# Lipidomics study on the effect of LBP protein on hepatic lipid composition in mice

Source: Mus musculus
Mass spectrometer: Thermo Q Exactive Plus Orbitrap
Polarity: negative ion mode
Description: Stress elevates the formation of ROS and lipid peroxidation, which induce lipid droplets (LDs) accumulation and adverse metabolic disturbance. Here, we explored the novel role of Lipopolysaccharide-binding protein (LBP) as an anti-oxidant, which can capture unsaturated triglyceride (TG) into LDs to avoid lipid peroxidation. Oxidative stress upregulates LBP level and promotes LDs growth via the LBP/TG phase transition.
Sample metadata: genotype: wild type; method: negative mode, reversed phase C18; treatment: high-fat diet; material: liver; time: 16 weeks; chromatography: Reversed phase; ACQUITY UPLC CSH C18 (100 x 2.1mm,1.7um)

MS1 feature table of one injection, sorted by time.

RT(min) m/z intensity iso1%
8.09 253.1788 4.1e4 -
8.11 722.4574 6.5e4 -
8.11 424.9084 5.4e4 -
8.11 507.8724 5.4e4 -
8.11 404.9263 4.6e4 -
8.11 225.1476 3.9e4 -
8.13 282.2499 4.3e4 -
8.16 900.5691 9.1e4 -
8.16 770.5003 8.3e4 -
8.16 745.4789 8.3e4 49
8.16 909.5440 7.3e4 -
8.16 231.0028 4.3e4 -
8.18 936.5144 1.8e5 53
8.18 995.5043 1.7e5 -
8.18 1004.5028 1.2e5 41
8.18 718.8512 4.8e4 -
8.18 1087.4873 4.3e4 -
8.18 292.9845 4.2e4 -
8.21 840.5263 1.9e5 36
8.21 1122.5030 1.5e5 -
8.21 908.5141 1.4e5 -
8.21 854.4907 1.3e5 51
8.21 227.0905 9.9e4 -
8.21 980.5125 9.7e4 -
8.21 976.5004 9.5e4 -
8.21 1063.4879 8.7e4 -
8.21 211.0956 7.6e4 -
8.21 922.4787 6.2e4 -
8.21 325.8599 5.1e4 -
8.21 527.3554 4.4e4 -
8.21 297.1684 4.0e4 -
8.21 256.2341 3.9e4 -
8.23 301.5441 1.6e5 -
8.23 1064.4753 9.9e4 -
8.23 1116.4861 9.7e4 -
8.23 1190.4893 9.3e4 -
8.23 765.5723 8.6e4 -
8.23 460.3272 6.1e4 -
8.23 209.1163 5.3e4 -
8.23 205.0697 4.5e4 -
8.23 935.5238 4.4e4 -
8.23 303.1428 3.9e4 -
8.25 892.5270 2.2e5 56
8.25 758.4929 8.0e4 -
8.25 241.1789 5.9e4 -
8.25 370.8839 5.3e4 -
8.25 390.9031 4.6e4 -
8.27 634.8211 6.5e4 -
8.27 297.2050 6.2e4 -
8.27 317.9490 5.4e4 -
8.27 396.8892 5.1e4 -
8.27 336.9392 5.1e4 -
8.27 447.9062 4.7e4 -
8.27 275.1481 4.4e4 -
8.30 660.8201 6.8e4 -
8.30 640.8372 5.6e4 -
8.30 488.8906 5.3e4 -
8.30 686.8350 5.2e4 -
8.30 536.8186 4.5e4 -
8.32 823.5455 1.5e5 -
8.32 498.9120 6.4e4 -
8.32 244.8861 4.5e4 -
8.32 482.8730 4.4e4 -
8.34 881.4722 1.6e5 -
8.34 333.1330 1.4e5 -
8.34 820.5078 8.1e4 60
8.34 205.0236 4.3e4 -
8.37 1056.5175 2.0e5 47
8.37 995.5037 2.0e5 55
8.37 732.4028 2.0e5 -
8.37 762.4134 1.9e5 -
8.37 732.4785 1.5e5 59
8.37 1124.5069 1.2e5 -
8.37 1063.4905 1.2e5 -
8.37 949.4588 9.8e4 -
8.37 339.2517 8.5e4 -
8.37 742.4989 7.7e4 -
8.37 219.8434 6.2e4 -
8.37 294.1769 5.1e4 -
8.37 299.2203 4.5e4 -
8.37 293.2101 4.5e4 -
8.39 879.5749 1.3e5 -
8.39 910.5130 6.3e4 -
8.39 978.5016 5.4e4 -
8.39 281.2103 4.8e4 -
8.39 269.1376 4.6e4 -
8.39 467.2395 3.9e4 -
8.41 1030.5170 2.3e5 55
8.41 1024.4980 1.2e5 -
8.41 816.5272 1.2e5 50
8.41 1098.5035 1.1e5 -
8.41 956.5116 1.0e5 -
8.41 272.2293 8.1e4 -
8.41 203.0905 6.5e4 -
8.41 550.8601 6.1e4 -
8.41 214.9923 5.5e4 -
8.41 385.9361 4.8e4 -
8.41 878.5211 4.8e4 -
8.41 360.9717 4.6e4 -
8.41 225.8954 4.3e4 -
8.41 309.1687 4.1e4 -
8.43 812.5410 2.4e5 -
8.43 771.5131 1.9e5 50
8.43 880.5269 6.5e4 -
8.43 1092.4860 6.2e4 -
8.43 513.3761 5.9e4 -
8.43 452.8448 5.0e4 -
8.43 720.4424 4.3e4 -
8.46 939.5172 2.6e5 -
8.46 953.5338 1.1e5 -
8.46 572.8498 8.3e4 -
8.46 763.5559 7.4e4 -
8.46 363.9400 4.2e4 -
8.46 299.1841 4.0e4 -
8.48 262.8779 8.2e4 -
8.48 316.8724 6.5e4 -
8.48 240.9265 5.2e4 -
8.48 692.8516 4.5e4 -
8.48 275.1480 4.0e4 -
8.50 780.4761 8.9e4 -
8.50 536.8806 8.9e4 -
8.50 784.5073 7.8e4 -
8.50 712.8334 4.8e4 -
8.50 843.5361 4.5e4 -
8.50 350.1228 4.4e4 -
8.50 238.8683 4.2e4 -
8.50 618.8473 3.9e4 -
8.53 898.4773 1.9e5 67
8.53 306.9168 1.9e5 -
8.53 722.4574 1.3e5 -
8.53 442.8911 1.1e5 -
8.53 692.4464 1.1e5 -
8.53 966.4658 9.6e4 -
8.53 556.8774 8.2e4 -
8.53 458.8766 6.3e4 -
8.53 880.5777 5.9e4 -
8.53 897.5467 5.8e4 -
8.53 232.9128 5.4e4 -
8.53 472.8302 5.0e4 -
8.53 221.8404 4.7e4 -
8.53 536.8188 4.6e4 -
8.53 215.0673 4.6e4 -
8.53 267.0713 4.4e4 -
8.55 841.5167 1.8e5 -
8.55 1398.8011 1.3e5 80
8.55 374.9039 1.3e5 -
8.55 946.5593 1.0e5 -
8.55 510.8779 9.7e4 -
8.55 592.8331 8.5e4 -
8.55 430.9249 7.4e4 -
8.55 300.8998 5.8e4 -
8.55 404.9265 5.3e4 -
8.55 708.8239 4.8e4 -
8.55 735.4503 4.0e4 -
8.55 512.8752 3.8e4 -
8.57 736.4880 2.1e5 44
8.57 838.5557 1.1e5 62
8.57 443.8624 7.8e4 -
8.57 578.8654 7.6e4 -
8.57 1014.5469 6.1e4 -
8.57 724.8684 5.5e4 -
8.57 624.8646 5.1e4 -
8.57 646.8522 4.4e4 -
8.57 702.8077 4.3e4 -
8.57 650.7961 3.8e4 -
8.60 732.4773 2.1e5 46
8.60 815.5259 1.8e5 -
8.60 656.8818 9.9e4 -
8.60 716.4826 8.8e4 -
8.60 1072.4905 8.4e4 -
8.60 746.4833 6.4e4 -
8.60 232.9296 4.5e4 -
8.60 817.5334 4.5e4 -
8.60 724.8026 3.9e4 -
8.60 686.8349 3.9e4 -
8.62 1004.5013 1.8e5 -
8.62 404.8790 6.5e4 -
8.62 308.9138 5.7e4 -
8.62 334.8951 5.7e4 -
8.62 526.8642 5.2e4 -
8.62 257.2102 5.0e4 -
8.62 376.9007 4.8e4 -
8.62 380.7116 3.8e4 -
8.64 847.5299 1.6e5 -
8.64 700.4774 1.1e5 -
8.64 410.8618 4.3e4 -
8.64 527.3557 4.2e4 -
8.64 256.2343 4.0e4 -
8.67 796.5087 1.6e5 47
8.67 215.0201 1.5e5 -
8.69 976.5012 2.4e5 -
8.69 239.9010 2.2e5 -
8.69 216.0048 1.8e5 -
8.69 970.5041 1.7e5 -
8.69 1044.4885 1.3e5 -
8.69 1190.4912 1.2e5 -
8.69 361.1609 1.1e5 -
8.69 243.1218 7.3e4 -
8.71 790.5310 2.7e5 -
8.71 212.6451 2.7e5 26
